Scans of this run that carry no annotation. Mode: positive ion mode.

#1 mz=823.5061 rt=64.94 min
806.7124 76
805.9636 40
805.1274 10
788.6638 3
780.7087 10
766.1449 4
765.3811 7
764.6909 100
763.3145 12
725.7585 4
719.4301 3
699.8060 48
698.7596 5
682.7085 13
655.7337 3
640.8755 7
553.3470 3
549.6193 18
485.5634 3
472.4489 3
340.0964 3
184.0217 5

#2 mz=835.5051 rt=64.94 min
776.5917 40
748.4940 22
657.6738 4
652.5990 100
464.2191 2
425.9368 2
293.3026 11
292.2995 17
282.2802 4
274.9689 3
265.2717 20
264.2683 47
252.2684 5
250.2524 2
185.0762 2
184.0730 20
146.9817 16

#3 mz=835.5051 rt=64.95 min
818.7576 2
817.8674 5
817.0486 3
779.8838 2
777.5621 3
776.7064 100
775.6735 3
748.6210 15
673.7925 8
672.9106 4
657.8809 4
655.7585 22
654.7720 12
652.7321 5
436.4599 2
265.3173 3
264.3171 7

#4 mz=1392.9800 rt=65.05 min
1375.2324 36
1137.9125 11
872.4834 94
871.4760 100
854.6014 37
853.6161 47
847.5912 18
846.5770 79
845.4850 33
844.6167 47
843.6171 24
828.5884 15
827.5121 29
826.5837 13
825.5541 17
819.6821 13
818.5886 98
817.5083 88
800.5867 45
799.5502 42
550.4820 14
521.6449 14

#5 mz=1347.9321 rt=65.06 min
1331.5139 16
1330.5146 100
1312.2924 24
1305.2765 29
1304.1963 30
1290.3070 28
1288.0477 47
1195.7749 12
1189.6731 20
1176.2551 21
1123.1017 14
993.9368 22
814.6432 13
773.9418 17
770.6425 21
747.7005 23
724.6943 21
667.7375 13
549.9576 16
548.5538 16
523.0502 24
454.2950 14

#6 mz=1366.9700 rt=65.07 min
1349.2939 99
1323.2314 46
1279.0896 65
1179.2788 44
1126.8848 100
1036.8020 39
872.5818 78
871.6469 42
854.9855 42
853.6698 49
845.6543 86
825.6636 34
821.5424 44
819.7231 69
818.8060 36
817.6903 56
808.6693 43
806.5782 40
800.7069 35
772.7798 82
764.7171 40
739.5898 67

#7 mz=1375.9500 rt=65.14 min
1358.2775 100
1340.2949 17
1317.2570 24
1316.5391 21
1157.8978 40
1156.8523 16
1076.2837 31
1025.0690 15
1022.0414 23
1010.7852 18
887.9208 19
828.6115 27
826.5448 21
824.5873 30
817.6033 17
812.0371 21
795.6006 37
775.7964 36
772.9126 15
751.7279 15
624.8433 21
375.4253 18

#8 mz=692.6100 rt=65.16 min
676.3175 4
675.7068 100
674.9164 15
673.8167 3
657.6802 43
391.3578 23
341.3359 33
317.2699 12
299.3476 4

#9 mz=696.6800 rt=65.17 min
679.4973 4
678.7321 100
677.7881 63
660.8000 7
659.8144 4

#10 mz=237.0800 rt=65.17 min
237.0829 14
195.0359 100
152.9891 2
134.9785 7
116.9680 49

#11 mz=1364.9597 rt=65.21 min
1347.3770 96
1346.1667 41
1318.0616 98
1224.1012 78
1220.0822 72
1175.1398 64
1163.3125 24
915.8334 88
899.4741 58
780.7140 79
762.7897 74
754.5717 100
688.8021 47

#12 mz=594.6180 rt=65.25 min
577.6682 11
576.6932 100
559.6998 2
354.4369 5
340.4136 7
328.3938 12
326.4056 36
324.2839 2
323.3831 38
312.3794 9
310.3439 5
309.3833 2
300.3597 9
298.3463 27
295.3459 58
284.3040 4
270.3080 8
268.3259 5
267.3244 57
239.2687 28

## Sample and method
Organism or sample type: Homo sapiens
Acquired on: LTQ Orbitrap Velos
This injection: material: primary human airway epithelial cells; method: lipidomics, positive mode, LTQ Orbitrap Velos, HSS T3 column; time: 36 h; treatment: mock infection; extract: MPLEx chloroform/methanol, organic phase
Study: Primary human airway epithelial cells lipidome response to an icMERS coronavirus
